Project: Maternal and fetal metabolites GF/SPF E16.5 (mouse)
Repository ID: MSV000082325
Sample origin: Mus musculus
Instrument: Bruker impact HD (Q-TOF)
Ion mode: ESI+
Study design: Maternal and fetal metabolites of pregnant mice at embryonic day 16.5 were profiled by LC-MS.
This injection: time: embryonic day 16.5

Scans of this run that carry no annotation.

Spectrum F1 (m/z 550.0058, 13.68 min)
115.9586 23
117.9603 8
134.9564 4
173.9991 4
208.9016 4
229.9312 4
245.0149 4
247.9252 6
316.8477 3
321.9335 4
363.7917 3
375.8369 5
381.1882 4
386.8291 4
408.1488 4
437.6957 4
437.8359 5
445.3029 4
445.5313 4
454.5041 4
461.0203 6
469.9967 6
472.8785 3
475.9157 4
478.8490 3
479.3320 4
485.1705 4
488.3387 4
490.1788 4
525.9897 8
526.9924 100
527.4915 38
527.9940 12
528.9857 4
538.5031 12
539.0077 6

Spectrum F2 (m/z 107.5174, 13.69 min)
77.0008 26
77.9994 6
84.0152 28
86.0070 100
87.9315 18
92.0131 15
93.0235 27
97.0064 12
98.9444 7

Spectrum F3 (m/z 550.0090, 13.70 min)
105.0415 4
113.9643 6
115.9613 26
117.9583 5
133.9722 14
238.9589 14
268.9243 7
278.2710 5
282.8017 5
291.7952 5
302.3154 6
319.9301 9
321.9357 11
346.9412 5
350.9642 5
368.9734 5
374.8914 6
392.3689 6
404.8165 5
455.8838 6
458.8890 5
476.2873 5
498.8329 5
517.9810 5
519.4973 6
526.0053 9
526.5002 8
526.9942 100
527.4958 37
527.9956 12
528.5012 6
530.2988 5
536.9915 7
538.0015 5
538.4972 13
538.9967 6

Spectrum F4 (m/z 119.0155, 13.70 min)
76.9336 7
87.0062 24
89.9614 5
94.9455 5
95.0012 6
98.0151 14
99.0133 16
99.9584 6
106.9319 7
107.0045 6
107.0209 10
107.9425 6
108.0151 100
109.0180 6
112.9809 12
113.9658 22
116.0265 9
117.0176 7

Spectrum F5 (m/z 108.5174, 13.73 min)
77.0012 6
77.9997 46
81.9999 3
86.0061 18
87.0046 100
87.0635 4
90.9483 4
96.0099 26
96.9961 5
97.9532 3
99.9481 11

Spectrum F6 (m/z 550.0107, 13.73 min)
115.9595 15
133.9700 11
229.9207 4
247.9280 4
250.9122 4
278.8947 4
321.9276 5
331.1660 4
348.7458 4
352.8381 4
370.2224 5
375.8539 4
392.8997 4
396.8583 4
406.8315 4
411.0270 5
413.4594 4
413.9289 4
417.3589 5
417.9500 5
424.4086 4
430.8455 5
443.3723 6
447.3636 4
464.8292 5
472.9815 4
479.4792 6
483.1294 4
503.8427 4
515.4756 4
525.9967 13
526.5239 5
526.9954 100
527.4941 20
527.9921 11
538.4905 7

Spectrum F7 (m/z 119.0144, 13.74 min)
85.9462 19
96.0112 20
97.0151 16
99.0110 35
104.9387 26
108.0152 100
111.9727 16
112.9883 16
113.9615 36
117.0147 12
119.0120 14

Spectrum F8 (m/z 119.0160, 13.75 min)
78.0018 26
89.9625 12
90.9031 19
96.0132 19
104.9978 18
108.0139 100
109.0204 12
110.9849 12
111.9733 16
112.9823 14
113.9664 49

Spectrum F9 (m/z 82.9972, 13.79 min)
76.9959 55
77.9987 100
78.9838 44
82.9980 42

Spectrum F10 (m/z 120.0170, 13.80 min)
89.9651 4
92.9348 6
96.0102 8
97.9510 9
99.0087 6
108.0154 100
109.0159 5
111.9684 25
112.9808 42
113.9646 29
116.9780 7
117.0156 8

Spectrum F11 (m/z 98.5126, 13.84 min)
77.9995 21
82.9966 5
87.0047 100
89.0072 4
90.0110 4
90.9475 3
96.0090 40
97.0115 5

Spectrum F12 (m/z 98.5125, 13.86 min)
77.9988 34
82.9962 9
86.0082 9
87.0044 100
90.9500 11
96.0093 25
97.0114 3
